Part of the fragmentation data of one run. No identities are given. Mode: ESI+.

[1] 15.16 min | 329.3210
strong (>30%): 285.2766 272.8757
medium (5-30%): 246.8575 287.8174 288.8990 267.2635 244.7902 217.8557 255.8643 285.8221 257.8227 311.3113 234.9319 261.8150 200.8720 205.9809 260.8721 290.8515

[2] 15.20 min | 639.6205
strong (>30%): 311.3103 329.3196 312.3081 133.0432 507.3163 605.4244 149.0371 171.1510
medium (5-30%): 157.1339 205.1561 119.0290 155.1189 172.1510 253.0196 151.0350 606.4319 386.8187 295.2774

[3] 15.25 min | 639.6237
strong (>30%): 639.6278
medium (5-30%): 605.4247 507.3137 311.3104 329.3201 508.3187 607.4248 312.3104
weak (<5%): 606.4311 623.4359 330.3220 313.3088 608.4237 371.3177 509.3174 392.8149 548.2686 625.4388

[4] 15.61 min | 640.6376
strong (>30%): 640.6305
medium (5-30%): 605.4265 311.3089 507.3178 329.3213 508.3166 606.4261 607.4225 509.3120 405.3167 608.4244 330.3246 623.4355 385.3296
weak (<5%): 525.3317 387.3107 403.3431 371.3167

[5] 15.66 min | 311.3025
strong (>30%): 272.8740 256.2594 224.8306 185.8877 255.8656 157.9591 226.9145 250.8940 232.0001 124.1129 164.9953 163.1484
medium (5-30%): 179.9557 271.9259 254.8610 212.8669 293.2084 206.1030

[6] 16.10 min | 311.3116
strong (>30%): 256.2587 254.8645 225.8640 188.0069 217.8528 294.1770 209.1109 217.9361
medium (5-30%): 231.8444 113.1254 221.8587 203.9009 229.8955 234.8288 268.8622 295.0540 226.8296 147.9263

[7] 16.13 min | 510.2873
strong (>30%): 215.9722
medium (5-30%): 213.9774 216.9718 202.9509 453.7838 233.9830 506.5342 507.3176
weak (<5%): 217.9718 508.3152 365.1482 320.8759 508.1979 476.2029 157.1404 462.9056 467.9915 490.7439

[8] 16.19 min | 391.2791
strong (>30%): 149.0164
medium (5-30%): 107.9237 264.8236 150.0191 173.9770 251.8237 227.1977 304.7919 278.2023 203.9943 277.0571 284.8076 203.9350 204.8756 289.8961 296.7592 165.8951 230.9888

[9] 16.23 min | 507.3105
strong (>30%): 215.9720 202.9520 174.9454
medium (5-30%): 192.9562 218.8927 216.9720 268.2958 375.8261 149.9403 203.9479 351.8069 156.0362 254.0151 339.7301 187.0650 236.8708 359.8916 365.7675

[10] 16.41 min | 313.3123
strong (>30%): 256.2592 199.8494 167.9160 268.8643 110.9464 119.0780 169.9024 244.1653 207.8504 256.8130 145.9237 191.8533 218.8612 250.8960 203.8523
medium (5-30%): 221.1876 238.8708 123.0727

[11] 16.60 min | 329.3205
strong (>30%): 190.8340 250.9698 249.8267 199.0560 235.8252 199.7960 261.8129 142.8886 148.9824 207.8687 130.9554 191.8528 196.0113 236.8569 163.0342 199.8586 208.8284 237.8252

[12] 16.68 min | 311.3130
strong (>30%): 255.8625 258.8575 295.0662 308.2903 225.8582 273.0630 217.0365 165.1217 227.8323 182.9623 229.0116 248.8262 249.9752 256.2589 183.9479 211.9303 116.9570 171.1074

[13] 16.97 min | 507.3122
strong (>30%): 215.9727
medium (5-30%): 213.9762 202.9519 216.9730 365.1441 457.4694 232.0231 149.0892 429.8306 493.1538 294.9680 295.1611 226.9733 190.9590 398.7465 262.8521 342.2989 443.0149

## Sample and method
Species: Aspergillus oryzae
Acquired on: impact II
Preparation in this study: Cultures in YPD, AF6 or EG:JM medium; some runs appear to be extracts with different solvents (ethyl acetate, butanol); Bruker impact II QTOF.
Strain: RIB40
Medium: AF6
Project: Aspergillus oryzae RIB40 in different media
Repository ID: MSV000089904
